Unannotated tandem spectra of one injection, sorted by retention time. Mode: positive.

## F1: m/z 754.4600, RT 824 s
167.0704   29;
169.1017   8;
173.0598   24;
177.1129   27;
179.1065   14;
197.1168   22;
211.1485   8;
239.1272   40;
241.1430   43;
249.1848   8;
255.1379   13;
259.1694   12;
277.1807   37;
295.1682   8;
295.1975   11;
323.1619   13;
323.1943   21;
341.1755   9;
367.2128   100;
368.2148   27;
395.1807   8;
413.1944   27

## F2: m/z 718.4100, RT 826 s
167.0705   26;
169.1013   19;
173.0598   45;
177.1123   47;
179.1064   19;
185.0962   16;
197.0964   23;
197.1172   19;
211.1482   25;
225.1120   21;
227.2004   100;
228.2039   21;
239.1277   26;
241.1223   19;
241.1437   29;
243.1012   23;
255.1380   23;
256.1414   16;
285.1117   27;
287.1273   32;
289.1432   22;
369.1909   37

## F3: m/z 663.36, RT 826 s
105.0339   14;
106.0522   2;
107.0858   2;
113.0600   100;
114.0633   7;
133.0860   35;
135.0807   3;
149.0598   3;
153.0910   5;
163.0751   2;
167.0702   5;
173.0597   5;
175.0762   2;
177.1124   6;
179.1068   3;
181.1223   6;
187.1116   4;
189.0906   2;
197.1172   2;
225.1118   9;
239.1273   7

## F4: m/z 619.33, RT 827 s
131.0703   6;
133.0860   100;
134.0893   6;
149.0598   7;
153.0911   10;
163.0752   4;
167.0703   19;
173.0596   14;
175.0755   6;
177.1124   25;
179.1061   8;
181.1226   11;
187.1118   15;
189.0909   8;
197.1169   7;
215.1072   5;
225.1117   25;
239.1273   17;
241.1428   5;
243.1015   5;
253.1064   5;
259.1327   7

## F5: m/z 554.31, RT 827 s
133.0859   100;
139.0754   8;
149.0598   9;
151.1116   12;
153.0910   10;
167.0702   47;
169.1008   19;
173.0596   29;
177.1124   25;
185.0804   10;
211.1479   18;
215.1071   13;
227.1436   10;
237.1273   9;
255.1376   45;
273.1497   20;
283.1333   11;
285.1115   9;
299.1260   9;
301.1429   89;
327.1584   16;
345.1693   50

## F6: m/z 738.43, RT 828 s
105.0339   13;
113.0601   100;
114.0632   5;
133.0860   35;
149.0961   4;
151.1116   6;
153.0910   4;
173.0597   8;
175.0754   13;
177.0909   4;
177.1122   6;
179.1066   9;
195.1016   6;
197.1171   14;
217.0860   4;
219.1015   6;
225.1112   4;
239.1275   19;
241.1432   17;
279.1581   4;
367.2138   4;
369.1907   8

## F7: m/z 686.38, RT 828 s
167.0703   20;
169.1010   18;
173.0597   27;
177.1124   15;
209.1332   9;
211.1481   27;
225.1276   9;
227.1431   15;
237.1277   18;
239.1060   10;
253.1256   9;
255.1378   100;
273.1490   25;
281.1172   13;
283.1328   15;
283.1703   11;
299.1277   15;
301.1432   84;
327.1591   28;
343.1537   19;
345.1693   64;
359.0279   10

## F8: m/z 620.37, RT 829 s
131.0704   6;
133.0859   100;
135.0804   10;
137.0965   7;
149.0597   9;
151.1118   6;
153.0907   13;
157.0859   6;
167.0702   17;
173.0597   19;
175.0754   8;
177.1125   27;
179.1067   13;
181.1225   22;
187.1118   18;
189.0905   8;
197.1172   10;
225.1118   36;
239.1274   21;
241.1431   14;
259.1322   7;
367.2123   20

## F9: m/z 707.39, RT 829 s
105.0339   14;
109.1015   2;
113.0601   100;
114.0633   7;
131.0702   2;
133.0860   35;
134.0892   2;
135.0807   3;
149.0598   2;
153.0910   5;
163.0754   2;
167.0705   4;
173.0598   4;
177.0907   2;
177.1122   7;
179.1068   3;
181.1223   6;
187.1119   4;
195.1015   2;
197.1171   3;
225.1120   8;
239.1276   10

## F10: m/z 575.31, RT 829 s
131.0704   5;
133.0860   100;
134.0894   5;
139.0755   5;
149.0597   5;
153.0911   8;
167.0702   19;
173.0596   12;
175.0757   8;
177.1123   24;
179.1064   5;
181.1223   8;
185.0962   7;
187.1119   14;
189.0913   7;
197.1170   5;
215.1066   6;
225.1116   16;
239.1271   11;
241.0850   5;
241.1428   5;
541.2971   5

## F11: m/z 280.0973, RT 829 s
57.0707   17;
69.0706   3;
72.9378   4;
81.0705   2;
83.0862   2;
90.9482   6;
95.0860   2;
97.1017   2;
105.0339   3;
113.0601   5;
118.9428   29;
130.9791   5;
136.9532   25;
148.9906   4;
149.0233   100;
150.0266   10;
158.9738   11;
160.9895   25;
176.9845   16;
179.0000   60;
180.0024   4;
197.0109   3

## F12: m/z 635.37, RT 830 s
133.0860   59;
135.0804   9;
137.0962   9;
151.1117   5;
153.0909   6;
157.0860   12;
163.0753   11;
167.0702   14;
169.0495   6;
173.0598   13;
175.0751   8;
177.1124   16;
179.1065   12;
181.0868   7;
181.1222   43;
197.1171   12;
207.1015   6;
225.1119   100;
226.1155   10;
239.1274   11;
241.1429   15;
253.1053   6

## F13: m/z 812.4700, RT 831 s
113.0601   100;
114.0633   7;
133.0860   28;
134.0894   2;
135.0805   5;
137.0961   3;
153.0909   3;
157.0860   3;
163.0753   3;
167.0704   3;
169.0497   3;
173.0597   7;
177.1125   6;
179.1067   4;
181.1222   8;
197.1178   3;
207.1009   2;
225.1118   17;
226.1158   2;
239.1284   3;
241.1431   4

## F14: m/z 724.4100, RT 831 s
153.0907   7;
157.0860   15;
163.0753   14;
167.0703   8;
169.0494   15;
173.0596   17;
175.0755   4;
177.1126   16;
179.1064   12;
181.0864   8;
181.1222   38;
182.1258   5;
197.1167   9;
207.1010   8;
225.1118   100;
226.1156   12;
227.1268   4;
239.1271   9;
241.1429   17;
247.1128   6;
253.1058   7;
269.1378   7

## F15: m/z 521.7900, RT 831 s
113.0601   100;
114.0633   7;
133.0860   69;
134.0894   5;
143.0597   5;
165.0726   9;
167.0556   8;
167.0704   14;
173.0595   16;
175.0755   6;
177.1122   16;
179.1071   9;
185.0959   16;
197.1173   15;
239.1270   5;
241.0859   8;
241.1429   13;
285.1125   6;
299.0612   21;
300.0622   14;
301.0587   10;
344.9763   5

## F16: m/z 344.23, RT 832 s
89.0603   13;
98.9846   100;
113.0601   2;
133.0860   9;
174.9922   38;
176.9891   8;
251.0000   5;
252.9970   3

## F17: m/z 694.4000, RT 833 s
149.0961   13;
151.1117   19;
153.0910   11;
167.0705   14;
173.0598   30;
175.0755   62;
177.0911   18;
177.1123   26;
179.1067   35;
189.0910   11;
195.1018   28;
197.1172   62;
217.0859   21;
219.1016   36;
225.1112   13;
239.1276   100;
240.1312   16;
241.1433   89;
253.1058   10;
279.1583   10;
367.2127   17;
369.1912   21

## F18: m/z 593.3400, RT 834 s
133.0860   100;
135.0807   10;
137.0962   9;
151.1118   8;
153.0911   11;
157.0861   14;
163.0753   11;
167.0701   31;
173.0597   37;
177.1123   25;
179.1066   13;
181.0864   9;
181.1221   25;
197.1172   15;
225.1119   65;
226.1149   10;
239.0927   7;
239.1273   11;
241.1429   18;
285.0093   24;
299.0613   10;
355.0700   10

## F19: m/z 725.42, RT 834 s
151.1117   7;
153.0910   12;
157.0861   14;
163.0752   17;
167.0702   15;
169.0496   15;
173.0597   29;
177.1124   24;
179.1067   16;
181.0863   11;
181.1223   29;
197.1171   13;
207.1013   11;
225.1119   100;
226.1154   15;
227.1277   9;
239.1273   13;
241.1432   21;
247.1123   6;
253.1054   11;
269.1384   7;
327.1994   6

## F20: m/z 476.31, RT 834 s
105.0339   21;
106.0523   15;
113.0600   100;
114.0634   7;
133.0860   56;
134.0894   4;
145.0647   4;
165.0727   5;
167.0701   25;
173.0597   8;
175.0754   17;
177.1121   11;
179.1068   4;
185.0806   4;
185.0961   8;
189.0909   13;
197.1168   8;
219.1015   5;
239.1272   4;
241.0859   4;
241.1427   4;
255.1382   4

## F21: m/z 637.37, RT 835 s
133.0860   100;
134.0896   8;
135.0808   13;
137.0961   14;
151.1117   9;
153.0910   15;
157.0858   19;
163.0751   17;
167.0703   22;
169.0497   10;
173.0597   42;
177.1126   32;
179.1065   20;
181.0860   9;
181.1220   25;
197.1171   15;
207.1013   10;
225.1119   86;
226.1163   12;
227.1274   11;
239.1275   13;
241.1431   27

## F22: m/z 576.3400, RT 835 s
133.0860   100;
134.0897   6;
135.0804   8;
149.0597   8;
153.0907   10;
161.0962   14;
165.0729   9;
167.0704   19;
173.0597   24;
175.0748   6;
177.1125   22;
181.1223   6;
185.0960   7;
187.1122   11;
189.0913   18;
197.1170   6;
215.1063   6;
225.1118   17;
233.1167   8;
239.1272   13;
241.1441   9;
285.1120   6

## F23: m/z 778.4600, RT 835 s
169.1010   21;
173.0597   32;
177.1122   26;
209.1328   13;
211.1481   41;
217.0858   14;
227.1433   17;
237.1275   23;
239.1273   16;
241.1425   14;
255.1378   100;
256.1411   24;
273.1490   25;
283.1320   16;
283.1700   12;
301.1433   70;
302.1462   19;
327.1599   23;
345.1693   61;
346.1730   18;
367.2112   20;
369.1905   34

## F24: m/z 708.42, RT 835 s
105.0339   15;
113.0600   100;
114.0632   6;
133.0860   41;
135.0806   3;
149.0599   3;
149.0961   4;
151.1116   3;
153.0909   10;
167.0704   4;
173.0597   6;
177.0908   3;
177.1122   7;
179.1065   5;
187.1118   5;
195.1015   3;
197.1170   6;
225.1115   6;
239.1275   18;
241.1430   9;
277.1802   4;
367.2113   9

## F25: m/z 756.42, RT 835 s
167.0704   41;
169.1013   20;
173.0598   100;
175.0755   22;
177.1122   51;
179.1067   27;
195.0805   22;
197.1172   38;
211.1483   20;
217.0856   20;
239.1275   54;
241.1432   79;
255.1382   31;
277.1801   22;
279.1753   18;
295.1666   32;
323.1599   49;
341.1753   21;
367.2088   62;
368.2196   18;
395.1826   19;
413.1949   56

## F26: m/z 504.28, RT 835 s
105.0340   9;
106.0523   10;
113.0601   100;
114.0633   7;
133.0860   26;
167.0703   17;
173.0596   4;
175.0757   3;
177.1124   6;
179.1060   2;
181.1216   2;
185.0809   3;
197.1176   3;
225.1119   7;
273.1337   2

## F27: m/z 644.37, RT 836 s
133.0860   60;
151.1117   12;
167.0703   7;
169.1012   24;
173.0598   34;
177.1123   14;
209.1328   7;
211.1481   29;
215.1068   18;
227.1431   16;
237.1280   14;
255.1378   56;
256.1411   11;
273.1485   25;
283.1321   13;
283.1696   8;
301.1432   100;
302.1465   23;
327.1593   23;
345.1694   59;
346.1730   13;
629.3526   12

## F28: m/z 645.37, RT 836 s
151.1117   14;
153.0910   9;
167.0704   8;
169.1010   23;
173.0597   35;
177.1123   17;
211.1480   31;
215.1068   17;
227.1429   19;
237.1274   15;
239.1240   8;
255.1377   57;
256.1411   14;
273.1483   25;
283.1323   13;
283.1702   8;
301.1432   100;
302.1466   22;
327.1592   22;
345.1693   64;
346.1726   18;
629.3543   12

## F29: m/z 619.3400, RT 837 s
133.0860   100;
134.0891   7;
135.0807   6;
149.0599   8;
153.0911   13;
161.0960   12;
165.0726   7;
167.0703   17;
173.0597   21;
175.0755   6;
177.1121   27;
179.1065   9;
181.1222   6;
185.0963   8;
187.1119   18;
189.0909   20;
197.1169   6;
215.1069   7;
225.1117   19;
233.1161   8;
239.1274   28;
259.1325   8

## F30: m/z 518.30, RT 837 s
113.0601   100;
114.0632   7;
133.0860   48;
145.0647   11;
149.0450   8;
167.0554   9;
167.0703   31;
173.0599   14;
175.0755   32;
177.1125   11;
179.1069   5;
189.0909   38;
190.0941   6;
197.1172   11;
217.0858   19;
219.1016   10;
239.1272   11;
241.1428   7;
299.0614   49;
300.0614   10;
344.9764   12;
359.0280   5

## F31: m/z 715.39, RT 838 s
151.1118   18;
153.0911   13;
167.0707   11;
169.1012   29;
173.0598   71;
177.1124   17;
211.1483   25;
215.1067   26;
227.1433   33;
227.2005   56;
237.1277   25;
239.1277   15;
241.1430   13;
255.1380   77;
256.1412   15;
273.1487   33;
283.1326   20;
301.1434   85;
302.1468   18;
327.1592   15;
345.1695   100;
346.1729   24

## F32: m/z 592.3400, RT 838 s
133.0860   100;
135.0807   13;
151.1118   11;
153.0909   11;
157.0862   12;
163.0752   10;
167.0701   31;
173.0598   27;
177.0908   10;
177.1123   25;
179.1066   16;
181.0863   9;
181.1221   12;
197.1172   16;
225.1119   57;
239.0950   10;
239.1273   12;
241.1432   23;
249.1121   13;
285.0096   34;
299.0616   13;
355.0695   16

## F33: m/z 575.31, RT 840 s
131.0704   5;
133.0860   100;
134.0893   7;
135.0807   5;
149.0597   9;
153.0910   9;
161.0961   11;
165.0726   5;
167.0702   20;
173.0598   16;
175.0751   7;
177.1126   22;
179.1065   5;
185.0965   7;
187.1119   16;
189.0910   17;
197.1171   6;
225.1115   15;
233.1162   5;
239.1278   17;
259.1328   7;
541.3027   7

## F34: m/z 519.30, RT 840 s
113.0601   100;
114.0632   6;
133.0861   56;
145.0649   6;
149.0449   6;
167.0551   7;
167.0700   27;
173.0596   10;
175.0755   35;
176.0785   5;
177.1125   12;
179.1067   8;
189.0910   22;
190.0947   4;
195.1009   5;
197.1170   16;
219.1014   9;
239.1268   11;
241.1438   11;
299.0615   27;
300.0619   8;
344.9761   8

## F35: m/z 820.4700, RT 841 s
113.0600   100;
133.0860   97;
151.1117   16;
153.0910   12;
167.0705   13;
169.1011   27;
173.0597   51;
177.1122   20;
211.1481   33;
215.1067   20;
227.1430   24;
237.1275   28;
255.1378   78;
256.1411   15;
273.1485   30;
283.1322   16;
301.1432   79;
302.1466   15;
327.1589   18;
345.1693   77;
346.1726   18;
367.2123   12

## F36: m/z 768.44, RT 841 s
107.0860   3;
113.0601   100;
114.0633   7;
133.0860   31;
134.0893   2;
135.0806   4;
149.0599   2;
153.0910   4;
157.0859   2;
163.0754   4;
167.0705   3;
173.0598   8;
177.1122   6;
179.1066   4;
181.0861   3;
181.1221   3;
197.1172   3;
207.1013   2;
225.1119   15;
239.1272   3;
241.1430   4

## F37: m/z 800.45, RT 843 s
113.0601   100;
114.0633   7;
133.0861   46;
151.1117   7;
153.0910   14;
167.0706   9;
169.1011   5;
173.0598   19;
175.0753   5;
177.1121   9;
179.1067   11;
195.0805   6;
197.1171   14;
211.1481   5;
239.1277   11;
241.1433   30;
242.1470   6;
255.1380   7;
295.1678   8;
323.1623   12;
367.2120   6;
413.1949   11

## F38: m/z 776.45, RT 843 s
169.1010   23;
173.0597   39;
177.1121   15;
209.1327   7;
211.1481   26;
215.1065   19;
227.1431   17;
237.1272   20;
255.1377   58;
256.1412   9;
273.1483   28;
274.1514   6;
283.1320   16;
283.1689   9;
301.1431   100;
302.1465   21;
327.1588   19;
345.1692   87;
346.1721   18;
367.2113   6;
435.2374   6;
761.4293   6

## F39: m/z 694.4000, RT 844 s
149.0960   11;
151.1115   21;
153.0913   16;
167.0702   14;
173.0597   28;
175.0754   49;
177.0908   18;
177.1124   25;
179.1066   38;
189.0914   19;
193.1222   7;
195.0802   7;
195.1014   27;
197.1172   60;
217.0858   21;
219.1015   27;
225.1117   9;
239.1275   95;
240.1311   16;
241.1432   100;
367.2123   12;
369.1888   10

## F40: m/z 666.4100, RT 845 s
149.0964   14;
151.1113   15;
153.0908   48;
161.0959   11;
167.0703   18;
173.0597   24;
177.0911   16;
177.1124   31;
179.1066   28;
187.1122   13;
189.0911   10;
195.1015   13;
197.1171   42;
225.1121   11;
239.1275   94;
240.1313   20;
241.1433   100;
242.1471   17;
323.1581   18;
359.0284   22;
367.2115   15;
413.1948   13

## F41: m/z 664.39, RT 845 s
149.0599   11;
149.0961   13;
151.1117   10;
153.0910   46;
161.0960   12;
163.0753   10;
167.0704   19;
173.0599   26;
177.0909   14;
177.1123   28;
179.1067   23;
187.1118   19;
189.0909   15;
195.1016   14;
197.1171   30;
225.1118   43;
239.1276   100;
240.1311   15;
241.1432   69;
259.1321   8;
367.2117   19;
521.2753   12

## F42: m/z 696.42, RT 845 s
105.0339   12;
113.0601   100;
114.0633   7;
121.1014   3;
123.1170   3;
133.0860   34;
149.0961   3;
151.1117   7;
153.0910   4;
167.0704   4;
173.0598   6;
175.0755   10;
177.0909   4;
177.1122   6;
179.1066   12;
195.1016   5;
197.1171   20;
219.1013   4;
239.1274   15;
240.1310   3;
241.1433   21;
242.1467   4

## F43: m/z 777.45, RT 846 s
169.1012   31;
173.0598   45;
177.1123   29;
209.1328   14;
211.1482   42;
215.1068   19;
227.1432   22;
237.1276   26;
239.1277   15;
255.1379   75;
256.1412   17;
273.1487   28;
283.1328   16;
283.1704   14;
301.1433   100;
302.1465   26;
327.1594   40;
345.1694   87;
346.1728   24;
367.2119   18;
435.2383   17;
761.4324   16

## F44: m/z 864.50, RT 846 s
133.0860   100;
151.1117   15;
153.0910   13;
167.0704   17;
169.1011   25;
173.0598   56;
177.1120   20;
211.1482   22;
215.1067   19;
227.1434   21;
237.1277   22;
239.1270   15;
255.1379   52;
273.1487   23;
283.1319   13;
301.1433   66;
302.1467   14;
327.1581   12;
345.1693   62;
346.1725   15;
367.2128   12;
435.2377   11

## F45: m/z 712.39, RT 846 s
151.1119   16;
153.0911   29;
167.0706   22;
169.1012   10;
173.0599   31;
175.0753   10;
177.1122   25;
179.1068   27;
195.0806   11;
197.1172   41;
239.1280   26;
241.1434   100;
242.1468   18;
255.1380   13;
279.1761   10;
293.1382   9;
295.1675   17;
323.1621   36;
341.1752   11;
367.2119   22;
395.1832   13;
413.1949   25

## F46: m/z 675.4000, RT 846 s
149.0963   18;
153.0911   24;
167.0706   46;
169.1009   25;
173.0599   49;
175.0755   30;
177.1123   56;
179.1066   22;
189.0911   18;
197.0963   36;
197.1171   23;
217.0863   30;
219.1017   20;
225.0909   27;
227.2006   21;
239.1276   100;
241.1222   28;
241.1437   36;
269.1171   38;
287.1275   30;
289.1440   30;
521.2758   30

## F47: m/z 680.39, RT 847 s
149.0597   8;
151.1116   12;
153.0908   11;
157.0861   8;
163.0754   17;
167.0702   16;
169.0495   8;
173.0596   30;
177.0909   9;
177.1121   23;
179.1063   23;
181.0863   13;
197.1172   22;
207.1019   11;
225.1118   100;
226.1151   14;
227.1275   13;
239.1273   19;
241.1431   35;
247.1106   13;
249.1110   10;
253.1064   8

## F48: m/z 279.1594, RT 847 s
57.0707   17;
72.9378   4;
89.9404   2;
90.9482   7;
113.0600   4;
116.9637   2;
118.9428   38;
130.9791   5;
131.9874   3;
136.9532   32;
148.9906   4;
149.0233   100;
150.0266   10;
158.9739   14;
160.9894   36;
176.9847   21;
177.0047   4;
179.0001   81;
180.0026   5;
197.0109   2;
226.8934   2;
230.8680   2

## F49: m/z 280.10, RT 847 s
69.0707   2;
81.0705   2;
83.0862   3;
90.9482   3;
95.0861   2;
97.1017   2;
113.0601   4;
118.9428   8;
130.9790   3;
136.9533   7;
148.9900   3;
149.0234   100;
150.0267   10;
158.9739   9;
160.9895   18;
176.9846   15;
179.0001   48;
180.0029   4;
226.8933   2

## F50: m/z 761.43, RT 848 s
167.0705   33;
169.1011   37;
173.0598   79;
177.1121   69;
179.1066   23;
197.0961   31;
211.1483   22;
225.0905   21;
227.2005   100;
237.1283   22;
239.1272   47;
241.1218   23;
241.1433   33;
255.1382   42;
269.1165   22;
283.1725   21;
285.1114   24;
287.1268   27;
301.1438   31;
317.2116   22;
345.1685   34;
367.2132   24

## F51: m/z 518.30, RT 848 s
113.0600   100;
114.0634   6;
133.0860   45;
149.0447   4;
167.0553   5;
167.0699   31;
173.0596   12;
175.0754   27;
176.0793   3;
177.1123   10;
179.1065   6;
189.0909   9;
195.1008   3;
197.1170   10;
217.0858   18;
218.0896   4;
219.1016   7;
239.1267   10;
241.1431   9;
299.0615   23;
300.0618   6;
344.9759   5

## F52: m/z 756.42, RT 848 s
167.0704   18;
173.0598   30;
175.0756   10;
177.1123   26;
179.1067   28;
195.0807   14;
197.1172   47;
211.1482   10;
239.1278   26;
241.1433   100;
242.1467   18;
255.1384   15;
277.1580   10;
279.1753   13;
293.1385   10;
295.1680   23;
323.1621   42;
341.1755   12;
367.1931   19;
395.1838   17;
413.1952   32;
414.1981   10

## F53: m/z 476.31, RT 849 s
105.0338   19;
106.0522   10;
113.0600   100;
114.0632   7;
131.0703   2;
133.0859   48;
134.0892   3;
139.0752   3;
149.0595   2;
151.1117   3;
167.0701   26;
168.0738   3;
169.1007   3;
173.0595   9;
175.0753   12;
177.1121   10;
179.1064   5;
185.0804   2;
197.1168   8;
219.1017   3;
239.1272   4;
241.1428   4

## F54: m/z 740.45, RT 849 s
105.0339   11;
113.0600   100;
114.0632   7;
121.1013   3;
123.1170   3;
133.0859   33;
149.0959   3;
151.1116   7;
153.0909   4;
167.0701   4;
173.0596   6;
175.0754   7;
177.0909   4;
177.1121   7;
179.1065   12;
195.1015   4;
197.1170   18;
219.1011   3;
239.1273   15;
240.1308   3;
241.1431   21;
242.1463   4

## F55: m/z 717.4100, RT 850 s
103.0758   4;
105.0339   21;
113.0601   100;
114.0633   6;
133.0860   63;
134.0893   4;
149.0598   4;
153.0909   6;
167.0704   7;
169.1009   7;
173.0597   16;
177.1122   11;
179.1064   4;
197.0963   5;
197.1170   4;
211.1483   5;
227.2004   31;
228.2037   5;
239.1277   7;
241.1424   5;
255.1383   5;
269.1166   4

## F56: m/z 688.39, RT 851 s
105.0339   35;
113.0601   100;
114.0632   6;
133.0860   65;
167.0703   6;
169.1010   15;
173.0598   29;
177.1124   11;
209.1332   7;
211.1482   32;
215.1065   6;
221.1336   6;
227.1436   6;
237.1273   9;
255.1378   34;
256.1417   7;
273.1486   8;
283.1704   7;
301.1435   24;
302.1469   6;
327.1595   13;
345.1696   19

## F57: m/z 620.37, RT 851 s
133.0860   100;
134.0892   6;
149.0598   12;
149.0962   6;
151.1118   7;
153.0911   20;
163.0753   6;
167.0705   16;
173.0598   19;
175.0757   6;
177.0902   6;
177.1126   26;
179.1067   14;
187.1119   23;
195.1020   6;
197.1172   18;
225.1114   21;
239.1275   37;
241.1432   37;
259.1324   7;
367.2129   12;
521.2761   8

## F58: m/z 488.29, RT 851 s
105.0339   19;
106.0522   14;
113.0600   100;
114.0632   6;
133.0859   46;
134.0891   3;
139.0756   3;
149.0597   4;
153.0906   3;
167.0702   23;
168.0742   2;
173.0595   8;
175.0754   3;
177.1125   8;
179.1066   3;
187.1115   9;
197.1170   3;
225.1117   2;
239.1275   3;
453.2480   5

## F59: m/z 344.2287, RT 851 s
89.0603   15;
98.9846   100;
113.0601   2;
116.9951   3;
133.0861   6;
169.1012   3;
174.9922   14;
176.9893   3;
211.1481   3

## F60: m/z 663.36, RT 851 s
149.0597   17;
149.0961   12;
153.0910   31;
163.0753   16;
167.0705   27;
173.0598   32;
175.0752   12;
177.0906   12;
177.1121   45;
179.1064   17;
181.0856   12;
187.1117   35;
189.0910   12;
195.1014   18;
197.1169   13;
225.1118   74;
239.1275   100;
240.1312   12;
241.1433   12;
259.1328   16;
369.1906   10;
521.2739   18

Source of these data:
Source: Theonella swinhoei
Mass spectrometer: Q Exactive
Preparation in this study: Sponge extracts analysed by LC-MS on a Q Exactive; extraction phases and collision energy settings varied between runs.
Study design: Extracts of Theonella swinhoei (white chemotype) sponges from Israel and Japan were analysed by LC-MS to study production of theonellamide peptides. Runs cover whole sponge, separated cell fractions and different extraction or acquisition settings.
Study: Theonella swinhoei (white chemotype)
